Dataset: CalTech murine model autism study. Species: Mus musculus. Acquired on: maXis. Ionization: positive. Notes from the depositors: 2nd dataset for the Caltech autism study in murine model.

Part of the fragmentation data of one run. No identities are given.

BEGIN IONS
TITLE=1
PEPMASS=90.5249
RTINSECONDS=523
77.961 192
77.997 110
78.998 484
79.015 68
87.001 999
88.003 739
88.022 141
END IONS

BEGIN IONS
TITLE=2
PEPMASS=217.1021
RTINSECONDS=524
112.981 77
133.925 144
134.929 77
140.999 63
174.956 154
176.084 90
176.950 80
176.975 137
178.983 97
184.783 124
187.151 110
192.861 84
210.982 94
217.101 999
END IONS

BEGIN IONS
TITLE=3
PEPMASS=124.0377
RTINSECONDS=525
82.063 9
83.061 16
88.964 16
100.024 15
112.013 14
113.961 31
116.969 10
124.037 999
END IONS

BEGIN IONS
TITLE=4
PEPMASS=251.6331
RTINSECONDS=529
118.917 819
121.064 180
136.930 789
146.928 200
154.940 999
160.002 250
162.009 370
165.098 210
167.055 190
174.942 260
175.960 330
190.956 170
193.095 200
199.007 210
210.037 280
211.880 270
229.210 320
234.180 190
END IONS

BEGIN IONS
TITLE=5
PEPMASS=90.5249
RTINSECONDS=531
77.998 282
79.019 255
82.998 309
87.003 999
88.003 824
88.021 291
89.001 143
END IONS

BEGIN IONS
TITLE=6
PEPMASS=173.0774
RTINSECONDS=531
86.095 173
87.039 118
95.015 95
128.043 123
128.111 218
128.982 132
130.061 182
130.932 100
130.962 141
131.930 345
149.939 259
149.958 200
150.967 100
152.021 132
155.963 114
165.997 164
167.948 95
173.078 999
END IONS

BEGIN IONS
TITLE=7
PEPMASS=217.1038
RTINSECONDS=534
90.977 105
133.928 208
134.961 40
135.117 69
135.921 102
151.939 168
157.962 59
173.963 92
174.959 148
176.911 40
176.971 73
177.069 109
185.148 89
189.983 63
194.980 79
200.011 92
215.223 82
217.102 999
END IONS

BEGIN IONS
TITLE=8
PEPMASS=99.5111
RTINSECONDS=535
77.998 214
78.998 185
87.003 999
88.004 519
89.000 266
90.947 266
93.003 150
96.017 410
97.008 768
98.005 370
END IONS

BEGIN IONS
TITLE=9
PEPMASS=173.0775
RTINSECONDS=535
114.092 74
125.966 63
130.051 70
131.951 111
137.962 96
140.109 78
142.952 174
153.962 144
154.969 118
155.974 152
156.894 115
158.906 48
159.030 107
167.960 126
173.079 999
END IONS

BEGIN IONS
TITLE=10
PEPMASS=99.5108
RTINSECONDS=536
78.997 447
83.996 403
87.001 999
88.002 775
92.948 224
92.995 418
96.007 447
97.008 745
END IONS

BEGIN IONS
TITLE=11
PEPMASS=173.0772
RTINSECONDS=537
97.066 67
103.947 75
125.965 77
128.105 60
131.930 207
132.890 65
132.952 55
137.963 112
142.952 92
149.940 100
151.938 65
151.974 85
153.958 67
163.968 85
165.951 47
173.077 999
END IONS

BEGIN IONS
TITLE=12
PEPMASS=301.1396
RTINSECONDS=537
79.019 120
114.056 81
123.080 108
130.996 81
157.885 127
177.127 96
186.133 150
218.867 85
230.957 85
232.865 112
254.243 89
257.129 81
273.937 104
277.912 85
282.081 96
297.925 81
299.269 150
301.135 999
END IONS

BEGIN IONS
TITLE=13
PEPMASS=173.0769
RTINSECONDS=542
108.912 94
113.937 97
114.945 70
125.965 264
130.060 94
131.929 150
131.949 110
132.002 100
133.926 140
137.963 147
150.965 40
153.971 100
173.076 999
END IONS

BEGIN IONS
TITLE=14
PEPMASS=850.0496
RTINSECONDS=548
89.057 67
175.989 92
185.080 55
217.138 106
341.311 52
365.308 57
440.092 54
471.324 54
623.123 60
627.271 81
675.968 71
802.187 54
807.914 59
808.001 999
808.996 193
810.007 71
847.534 52
850.048 309
END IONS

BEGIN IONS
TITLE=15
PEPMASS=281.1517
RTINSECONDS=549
86.096 124
118.921 272
136.929 970
154.943 440
156.888 315
161.131 124
163.072 148
176.901 225
192.954 359
195.875 172
210.972 397
222.230 134
228.977 315
256.954 229
261.142 330
270.147 999
274.105 124
279.132 301
END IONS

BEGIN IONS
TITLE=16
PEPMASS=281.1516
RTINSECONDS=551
104.105 999
112.991 510
131.001 541
136.927 468
154.940 385
158.038 364
162.925 510
167.044 489
180.954 354
184.071 479
187.050 323
190.878 281
197.915 385
215.929 385
228.975 437
231.902 354
237.038 260
240.953 270
END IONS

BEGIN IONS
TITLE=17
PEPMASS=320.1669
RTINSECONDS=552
104.106 461
118.919 461
127.140 461
135.925 584
162.942 784
177.019 538
184.073 999
199.940 446
213.920 476
244.097 476
252.953 584
256.945 461
266.180 461
282.161 891
291.171 784
296.060 492
313.960 492
316.022 584
END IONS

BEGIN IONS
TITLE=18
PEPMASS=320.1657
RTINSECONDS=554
101.063 336
104.963 265
149.131 377
179.034 306
184.070 999
185.987 255
196.926 265
199.017 347
210.977 326
222.012 265
227.103 296
240.085 265
240.105 459
281.021 275
291.167 754
299.671 642
300.140 662
309.156 642
END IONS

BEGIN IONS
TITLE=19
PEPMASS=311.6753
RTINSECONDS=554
85.101 328
86.093 178
97.102 199
112.991 203
199.929 230
206.928 182
223.995 178
224.942 196
231.937 171
237.991 300
240.096 999
256.000 782
274.980 227
290.151 402
291.166 681
300.169 251
308.156 300
309.159 182
END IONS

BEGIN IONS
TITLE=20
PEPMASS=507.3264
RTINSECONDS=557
99.980 67
199.921 56
230.108 56
259.104 54
325.907 56
356.292 75
357.120 78
367.316 181
401.192 95
447.689 56
457.210 86
459.717 65
465.172 93
478.071 60
483.462 61
490.319 76
505.332 61
507.329 999
END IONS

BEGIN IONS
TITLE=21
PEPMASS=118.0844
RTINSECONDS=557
76.930 144
118.084 999
END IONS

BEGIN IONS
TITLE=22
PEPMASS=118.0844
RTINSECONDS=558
76.933 109
103.951 46
118.084 999
END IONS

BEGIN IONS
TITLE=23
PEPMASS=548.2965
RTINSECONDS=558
184.070 135
189.987 124
306.975 44
341.304 139
354.309 45
391.778 44
461.269 219
462.255 58
487.280 222
488.281 57
507.376 56
517.167 57
527.002 95
529.388 44
530.305 52
545.372 52
546.360 390
548.299 999
END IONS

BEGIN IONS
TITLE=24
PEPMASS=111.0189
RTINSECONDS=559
77.996 345
78.995 70
87.003 999
87.970 91
88.002 661
88.048 84
88.079 40
96.006 154
97.008 661
98.010 54
99.011 210
100.012 370
101.012 77
106.013 224
109.015 214
END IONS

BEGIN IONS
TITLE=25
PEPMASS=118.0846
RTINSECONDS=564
76.933 85
118.085 999
END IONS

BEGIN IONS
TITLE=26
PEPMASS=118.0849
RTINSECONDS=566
94.942 74
118.083 999
END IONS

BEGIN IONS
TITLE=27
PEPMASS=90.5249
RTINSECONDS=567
78.003 309
78.999 345
83.996 291
87.001 999
88.004 554
END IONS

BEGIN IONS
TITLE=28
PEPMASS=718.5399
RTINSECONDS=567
81.070 35
131.087 36
135.115 67
184.072 627
265.253 45
308.294 49
313.273 40
314.677 41
393.277 39
554.782 40
577.440 55
577.518 999
578.527 603
579.526 92
603.568 39
658.265 55
716.397 66
718.541 651
END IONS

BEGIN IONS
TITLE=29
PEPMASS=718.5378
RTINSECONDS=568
100.986 36
123.117 43
125.001 148
135.117 40
155.008 40
184.073 661
185.081 36
282.277 76
308.298 63
437.274 44
498.009 48
577.520 999
578.514 456
579.519 83
603.530 54
612.613 44
669.282 36
718.543 679
END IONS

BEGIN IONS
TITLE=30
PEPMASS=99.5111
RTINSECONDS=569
77.998 341
78.997 240
82.996 248
83.994 170
87.003 356
88.002 999
96.009 240
97.008 651
97.030 310
98.005 209
END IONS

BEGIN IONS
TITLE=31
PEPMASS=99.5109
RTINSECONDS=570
77.997 420
78.997 999
79.010 478
87.005 492
88.020 536
89.003 883
96.008 478
97.008 854
97.026 174
97.999 232
END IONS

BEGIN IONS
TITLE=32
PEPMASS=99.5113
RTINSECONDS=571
77.997 371
79.000 628
82.993 485
83.992 528
87.001 385
88.002 999
93.002 400
97.008 899
END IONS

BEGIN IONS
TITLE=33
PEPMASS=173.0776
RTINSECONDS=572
131.927 127
131.950 60
132.955 101
133.926 69
150.940 60
151.937 86
151.951 89
157.063 75
161.094 35
173.076 999
END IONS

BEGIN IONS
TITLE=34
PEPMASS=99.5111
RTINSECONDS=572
87.002 999
88.002 378
92.946 351
92.998 432
97.000 378
END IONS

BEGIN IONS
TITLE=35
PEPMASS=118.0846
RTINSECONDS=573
113.959 54
114.037 145
118.084 999
END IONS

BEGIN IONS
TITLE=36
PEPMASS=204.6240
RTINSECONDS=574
95.085 33
97.078 36
121.099 57
121.963 40
122.967 33
128.983 39
130.999 348
132.006 40
135.115 52
136.120 37
144.061 34
149.010 240
162.040 34
167.019 45
173.100 34
184.110 55
193.117 999
202.121 57
END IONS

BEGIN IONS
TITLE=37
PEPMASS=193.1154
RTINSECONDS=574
100.985 168
110.972 269
121.104 319
123.114 160
127.111 168
135.043 999
146.953 336
159.967 201
162.136 143
167.020 143
179.995 118
193.114 285
END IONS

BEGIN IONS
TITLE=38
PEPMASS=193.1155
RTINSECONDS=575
91.964 207
95.085 207
118.941 154
126.050 215
132.955 177
133.977 169
135.040 561
135.113 353
135.925 161
139.115 169
146.058 184
149.011 207
169.988 92
175.040 238
191.091 192
193.115 999
END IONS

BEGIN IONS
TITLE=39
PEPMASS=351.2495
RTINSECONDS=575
193.117 238
197.045 90
214.948 105
231.161 126
237.219 76
297.162 72
298.840 112
299.120 83
300.966 87
311.183 76
312.192 76
328.044 87
332.091 83
332.165 76
341.655 126
349.237 130
349.276 177
351.253 999
END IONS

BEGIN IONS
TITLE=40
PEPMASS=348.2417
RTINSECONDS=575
78.029 134
97.096 116
112.028 116
151.101 125
162.910 143
185.069 112
193.117 260
237.218 107
276.853 170
289.241 157
311.191 206
313.198 134
313.962 121
321.741 130
325.744 125
346.256 188
346.294 215
348.241 999
END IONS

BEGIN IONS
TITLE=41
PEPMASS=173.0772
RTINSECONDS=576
100.944 113
108.958 62
126.928 83
130.062 47
132.960 125
133.928 107
149.937 127
149.963 44
167.966 77
173.077 999
END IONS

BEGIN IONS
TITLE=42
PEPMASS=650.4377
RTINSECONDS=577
85.100 28
125.000 69
134.100 24
172.889 19
184.072 999
185.075 56
186.073 21
272.992 19
319.087 22
351.256 25
407.274 18
479.723 21
496.084 24
537.281 30
553.358 21
599.340 21
632.299 19
650.440 608
END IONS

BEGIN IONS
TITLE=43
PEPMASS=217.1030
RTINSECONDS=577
101.059 106
116.976 95
133.032 60
133.928 60
135.924 278
139.991 74
140.003 77
151.937 120
173.958 67
174.956 109
175.070 88
176.953 63
192.970 98
217.103 999
END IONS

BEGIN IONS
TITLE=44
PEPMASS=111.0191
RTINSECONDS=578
77.997 289
78.997 390
87.002 999
88.002 862
89.002 278
91.988 98
92.998 106
96.009 355
97.009 890
97.999 341
99.010 197
100.011 411
100.940 88
101.009 106
106.014 253
107.147 67
109.018 492
111.018 81
END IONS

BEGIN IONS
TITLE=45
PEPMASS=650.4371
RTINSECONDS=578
104.103 14
125.000 33
129.093 16
130.054 18
147.059 14
184.072 999
185.073 60
288.817 20
322.264 18
351.242 20
412.200 16
455.773 14
494.951 14
506.036 14
509.406 18
549.500 16
587.390 15
650.440 566
END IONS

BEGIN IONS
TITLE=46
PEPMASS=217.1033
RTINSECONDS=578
111.102 52
120.077 50
133.929 104
151.944 82
153.935 43
158.998 48
169.950 57
171.085 45
174.942 52
176.972 54
177.008 109
183.109 61
184.885 39
191.973 41
192.114 86
203.886 43
206.135 50
217.102 999
END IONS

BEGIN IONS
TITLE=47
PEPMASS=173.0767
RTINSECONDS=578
130.929 110
132.957 158
133.956 57
143.974 53
146.992 122
149.936 166
149.957 97
151.939 69
153.957 130
154.098 134
173.079 999
END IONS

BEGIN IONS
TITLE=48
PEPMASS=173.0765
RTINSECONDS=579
97.970 73
130.930 65
131.080 104
132.906 69
132.958 161
133.929 81
133.965 61
137.963 119
139.967 92
148.974 77
149.959 88
153.954 96
155.974 50
171.005 131
173.075 999
END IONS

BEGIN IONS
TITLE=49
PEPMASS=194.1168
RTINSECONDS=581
89.067 57
118.987 54
135.043 132
136.047 103
136.092 84
159.098 65
161.093 97
166.126 59
172.002 51
183.045 43
194.118 999
END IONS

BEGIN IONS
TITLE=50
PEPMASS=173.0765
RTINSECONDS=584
88.013 82
95.080 50
117.071 75
128.133 89
130.933 75
130.989 75
131.950 82
133.928 136
147.091 64
149.961 107
151.939 86
153.954 157
155.976 82
173.077 999
END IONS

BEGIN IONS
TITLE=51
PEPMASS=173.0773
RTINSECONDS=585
90.977 62
130.058 80
131.929 146
132.010 125
133.927 90
149.959 66
150.972 173
151.938 111
163.093 125
173.077 999
END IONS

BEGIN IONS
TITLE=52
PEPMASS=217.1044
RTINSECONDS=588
92.905 67
104.950 52
133.929 250
134.963 52
135.926 79
137.124 69
151.938 75
164.978 65
165.116 63
170.087 54
172.068 99
174.963 52
177.011 52
179.036 73
192.117 63
205.005 55
211.133 50
217.105 999
END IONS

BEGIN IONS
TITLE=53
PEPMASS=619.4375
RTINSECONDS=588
124.124 34
164.993 29
191.924 29
241.041 35
255.999 37
331.812 32
395.236 33
433.972 29
436.715 43
475.988 30
503.181 30
509.203 30
522.701 29
583.089 35
604.795 34
616.407 34
617.297 35
619.437 999
END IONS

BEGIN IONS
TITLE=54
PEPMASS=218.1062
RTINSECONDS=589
83.089 400
117.072 291
130.999 363
135.924 999
143.962 291
147.968 300
149.007 336
153.992 336
158.967 263
167.007 300
168.058 291
174.130 327
176.063 354
183.130 263
191.042 463
195.141 273
197.097 263
203.188 318
END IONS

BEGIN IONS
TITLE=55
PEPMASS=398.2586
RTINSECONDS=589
99.076 73
119.084 57
130.997 50
131.083 45
133.104 48
147.114 58
149.012 128
172.099 44
181.105 115
209.119 99
218.123 53
269.224 60
287.237 95
337.220 49
343.190 201
361.201 45
379.277 50
398.258 999
END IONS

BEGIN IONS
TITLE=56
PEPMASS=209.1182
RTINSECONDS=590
79.052 37
81.069 73
82.981 43
83.049 38
120.032 42
123.128 53
125.987 76
131.001 293
133.100 73
149.011 195
157.011 38
162.077 43
163.095 44
166.083 54
167.092 54
172.094 45
200.104 34
209.119 999
END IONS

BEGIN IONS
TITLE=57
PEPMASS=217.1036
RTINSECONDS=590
95.084 121
123.114 193
130.063 110
131.001 234
133.931 117
134.102 155
135.123 124
136.069 127
149.129 103
150.016 103
151.976 145
164.984 138
167.020 158
179.042 134
183.172 103
197.117 462
206.114 155
217.103 999
END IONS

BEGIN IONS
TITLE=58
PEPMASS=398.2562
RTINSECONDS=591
83.081 161
95.084 165
112.963 138
133.102 134
151.148 227
161.130 219
163.086 134
173.016 152
187.931 143
243.042 129
287.239 294
312.266 161
337.272 187
343.195 232
379.313 241
392.878 152
396.219 201
398.257 999
END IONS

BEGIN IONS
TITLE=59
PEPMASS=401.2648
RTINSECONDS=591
95.084 42
124.119 40
131.000 39
135.001 42
137.056 39
169.003 40
205.023 39
269.108 46
300.367 49
311.299 59
363.205 40
370.750 39
378.744 67
382.689 43
399.218 40
399.270 794
399.306 999
401.267 905
END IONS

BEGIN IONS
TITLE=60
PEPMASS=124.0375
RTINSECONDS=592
81.069 10
100.025 13
101.950 10
107.002 18
113.966 36
115.961 35
124.038 999
END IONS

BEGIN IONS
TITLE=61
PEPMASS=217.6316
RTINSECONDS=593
83.048 89
83.082 77
91.057 95
95.083 80
101.055 100
131.000 738
133.930 161
135.922 195
149.009 511
149.129 77
151.148 75
167.017 95
176.949 72
186.119 80
197.118 999
198.121 80
206.122 787
215.129 77
END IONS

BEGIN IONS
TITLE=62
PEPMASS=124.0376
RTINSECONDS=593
78.032 29
80.049 17
83.059 16
99.951 17
100.024 14
113.960 25
115.966 11
124.038 999
END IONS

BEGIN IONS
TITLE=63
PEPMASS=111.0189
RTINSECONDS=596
77.997 312
78.997 96
83.991 75
84.929 87
87.003 679
88.004 999
89.002 275
91.007 50
93.000 125
96.009 142
97.009 516
97.026 154
98.003 212
99.015 166
106.011 117
109.023 262
END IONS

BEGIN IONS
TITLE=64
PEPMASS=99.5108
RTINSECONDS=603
74.936 156
79.018 298
84.001 175
87.003 169
88.001 402
89.000 195
97.007 999
98.002 324
END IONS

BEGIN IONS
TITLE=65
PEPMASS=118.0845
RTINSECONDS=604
89.071 69
94.943 48
118.085 999
END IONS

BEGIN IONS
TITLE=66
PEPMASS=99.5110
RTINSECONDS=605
78.995 252
88.000 443
89.012 243
90.947 209
92.943 96
96.005 209
97.010 999
97.999 261
END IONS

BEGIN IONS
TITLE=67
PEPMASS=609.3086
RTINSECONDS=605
120.085 19
141.005 17
442.752 17
478.234 31
504.250 32
505.294 24
507.235 17
536.286 22
537.247 143
538.242 33
539.262 20
549.224 17
550.291 33
563.268 61
564.268 26
564.287 29
565.238 33
609.308 999
END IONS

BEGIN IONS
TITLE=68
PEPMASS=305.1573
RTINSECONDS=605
194.083 103
200.083 98
202.878 87
214.100 182
215.104 90
222.118 177
229.124 177
232.131 152
233.104 98
241.198 101
250.127 101
252.134 163
253.137 220
262.928 122
275.145 357
282.137 114
287.152 163
305.158 999
END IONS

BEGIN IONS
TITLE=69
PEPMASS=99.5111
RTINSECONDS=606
78.997 367
79.995 338
87.000 500
88.001 999
97.008 676
END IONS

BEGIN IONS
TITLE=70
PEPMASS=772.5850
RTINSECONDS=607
81.068 37
124.995 29
184.072 999
185.077 102
252.267 24
341.303 42
342.303 39
366.149 23
392.293 24
574.560 31
627.536 143
628.542 162
629.537 84
754.618 29
768.560 95
769.563 156
770.556 77
772.588 540
END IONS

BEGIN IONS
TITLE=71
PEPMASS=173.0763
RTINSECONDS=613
86.964 94
113.935 81
130.066 78
131.948 107
132.002 52
132.955 55
133.929 97
140.948 61
148.970 113
149.937 68
150.013 81
150.942 113
167.947 84
173.078 999
END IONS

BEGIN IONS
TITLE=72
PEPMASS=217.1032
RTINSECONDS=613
133.925 132
133.967 72
151.935 41
174.036 52
174.959 49
176.943 114
217.104 999
END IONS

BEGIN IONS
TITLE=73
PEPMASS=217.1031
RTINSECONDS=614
85.015 91
117.961 63
125.963 42
126.078 75
134.093 42
134.886 49
149.079 38
157.978 108
173.075 66
174.000 45
174.051 82
190.104 40
191.972 49
198.899 52
217.104 999
END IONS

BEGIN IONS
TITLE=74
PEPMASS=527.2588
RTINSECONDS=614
97.101 40
184.075 42
208.994 41
239.238 44
313.271 39
331.207 31
341.303 34
359.137 31
359.242 103
359.752 49
360.239 67
360.295 36
360.743 39
363.221 31
483.241 31
487.239 34
525.368 36
527.260 999
END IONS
